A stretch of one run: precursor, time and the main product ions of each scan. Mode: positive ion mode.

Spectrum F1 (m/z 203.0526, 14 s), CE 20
# mz,I(rel)
107.089,38
118.065,34
120.071,42
127.037,38
141.063,100
142.069,40
161.064,58

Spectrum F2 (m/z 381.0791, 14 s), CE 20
# mz,I(rel)
249.088,100

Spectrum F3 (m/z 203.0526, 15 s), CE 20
# mz,I(rel)
101.027,16
115.040,13
117.057,18
120.085,15
121.091,14
127.034,100
144.076,13
146.098,10
147.046,30
161.056,11
161.064,10
203.051,17

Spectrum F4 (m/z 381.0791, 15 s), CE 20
# mz,I(rel)
127.036,100
143.017,44
200.971,63
381.076,59

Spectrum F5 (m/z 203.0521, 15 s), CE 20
# mz,I(rel)
117.894,12
127.032,9
127.044,14
144.083,15
146.058,100
147.042,29
160.074,14
187.117,10
203.054,11

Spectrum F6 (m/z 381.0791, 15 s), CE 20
# mz,I(rel)
109.096,37
127.046,35
141.074,94
145.049,83
146.948,44
155.009,100
155.027,63
169.004,46
180.078,54
192.100,40
203.046,63
263.077,56

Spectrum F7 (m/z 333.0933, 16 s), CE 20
# mz,I(rel)
137.061,65
185.029,29
186.041,23
270.164,31
333.097,100

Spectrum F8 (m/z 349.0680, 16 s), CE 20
# mz,I(rel)
127.045,71
151.109,51
193.009,54
349.072,100

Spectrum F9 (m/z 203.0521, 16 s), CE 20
# mz,I(rel)
115.035,16
116.064,19
118.068,64
127.026,22
143.071,20
146.058,100
147.042,34
163.079,22
170.060,16
171.068,26

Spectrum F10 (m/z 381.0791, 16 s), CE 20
# mz,I(rel)
127.038,100
166.080,62
203.042,66
381.075,62

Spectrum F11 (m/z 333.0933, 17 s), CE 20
# mz,I(rel)
123.043,69
139.025,49
154.023,91
171.035,100
185.039,33
186.033,33
203.046,38
222.065,33
259.098,45
320.157,35

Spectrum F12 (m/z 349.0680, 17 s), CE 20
# mz,I(rel)
136.079,46
170.057,61
213.133,54
307.126,100

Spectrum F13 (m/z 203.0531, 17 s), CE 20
# mz,I(rel)
105.068,46
115.035,38
115.051,21
115.057,24
118.064,100
119.066,49
119.087,33
138.050,55
143.047,21
143.075,34
146.069,25
170.057,84

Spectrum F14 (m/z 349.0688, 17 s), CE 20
# mz,I(rel)
127.033,32
130.068,37
152.061,35
185.048,40
229.043,49
231.175,100

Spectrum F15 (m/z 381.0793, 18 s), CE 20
# mz,I(rel)
109.097,26
158.041,25
160.079,100
253.103,21

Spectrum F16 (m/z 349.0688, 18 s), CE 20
# mz,I(rel)
108.093,34
109.032,100
131.085,37
147.037,36
154.127,52

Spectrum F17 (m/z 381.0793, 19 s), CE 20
# mz,I(rel)
143.093,80
147.118,84
152.105,72
171.106,96
172.101,100
290.110,96

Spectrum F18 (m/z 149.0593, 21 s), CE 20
# mz,I(rel)
107.080,100

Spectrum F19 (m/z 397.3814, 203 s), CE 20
# mz,I(rel)
105.072,43
105.120,21
107.084,25
107.095,19
109.101,58
110.110,16
119.084,47
121.101,26
123.120,46
133.106,42
135.113,44
145.096,26
147.112,89
147.126,26
149.132,37
159.121,19
161.132,100
163.147,20
175.149,39
189.160,18
261.258,28
397.378,75

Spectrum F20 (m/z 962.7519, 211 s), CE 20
# mz,I(rel)
335.293,8
353.307,44
354.312,8
409.318,29
409.340,48
410.330,9
427.344,22
428.357,5
483.370,31
484.370,5
501.372,14
501.392,7
835.662,14
854.666,12
909.692,18
910.749,6
927.710,100
928.725,81
929.684,6
929.721,13
932.471,7
960.582,7

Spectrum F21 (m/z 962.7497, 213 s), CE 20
# mz,I(rel)
238.842,10
289.290,9
307.294,9
335.298,13
353.306,61
354.323,8
409.325,36
410.337,12
427.341,38
483.299,9
483.370,15
501.382,29
835.691,29
836.686,46
853.669,10
909.705,10
927.695,100
927.737,65
928.706,56
928.748,43
929.723,17
929.768,9

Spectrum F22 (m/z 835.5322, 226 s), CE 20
# mz,I(rel)
107.088,2
123.116,13
139.147,3
143.146,2
184.075,35
239.248,2
263.239,5
264.246,3
314.279,2
321.320,2
335.270,3
516.464,6
575.489,100
575.517,57
575.670,3
576.465,3
576.515,71
576.859,2
577.515,14
780.540,60
780.596,6
802.556,2

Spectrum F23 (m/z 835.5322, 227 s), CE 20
# mz,I(rel)
104.101,3
109.104,3
119.090,4
184.039,5
184.075,54
239.235,4
245.226,8
314.286,3
319.261,3
500.326,3
502.331,3
575.505,91
576.502,50
576.542,6
577.500,23
778.495,3
778.523,3
780.532,31
780.562,100
780.639,3
780.709,3
780.909,3

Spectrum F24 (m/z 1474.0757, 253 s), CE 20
# mz,I(rel)
184.068,4
184.075,11
758.565,100
759.566,38
760.546,2
1474.073,10

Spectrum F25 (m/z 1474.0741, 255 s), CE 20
# mz,I(rel)
184.074,20
758.492,2
758.567,100
759.423,2
759.519,6
759.573,27
1474.091,7

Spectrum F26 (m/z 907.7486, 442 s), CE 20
# mz,I(rel)
145.110,100
307.302,76
669.546,72
895.529,83

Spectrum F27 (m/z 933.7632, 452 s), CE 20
# mz,I(rel)
111.094,71
122.110,61
161.137,37
209.039,39
309.354,46
595.510,100
705.373,31

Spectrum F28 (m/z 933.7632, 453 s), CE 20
# mz,I(rel)
223.053,80
243.214,83
252.247,63
630.509,100
659.150,100
848.641,60

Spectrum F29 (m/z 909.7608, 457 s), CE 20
# mz,I(rel)
121.104,42
180.887,63
193.183,48
243.215,46
308.089,54
314.276,52
317.744,40
430.357,38
596.425,42
612.522,44
613.521,42
716.069,46
851.688,100
890.719,40

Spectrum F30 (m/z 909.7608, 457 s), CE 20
# mz,I(rel)
151.151,42
153.118,30
375.198,77
596.468,65
611.474,32
612.485,100
612.522,50

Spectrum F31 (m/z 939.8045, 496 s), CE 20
# mz,I(rel)
180.932,77
333.276,69
548.339,100
599.466,69
601.531,77
602.509,69
939.795,92

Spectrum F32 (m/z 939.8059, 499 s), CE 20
# mz,I(rel)
939.817,100

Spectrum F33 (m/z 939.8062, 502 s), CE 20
# mz,I(rel)
938.781,100

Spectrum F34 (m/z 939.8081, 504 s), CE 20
# mz,I(rel)
421.293,100

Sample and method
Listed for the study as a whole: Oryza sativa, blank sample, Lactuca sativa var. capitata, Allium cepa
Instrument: Waters Xevo G2 Q-Tof
This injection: tissue: fruit; organism: Fragaria x ananassa
Study: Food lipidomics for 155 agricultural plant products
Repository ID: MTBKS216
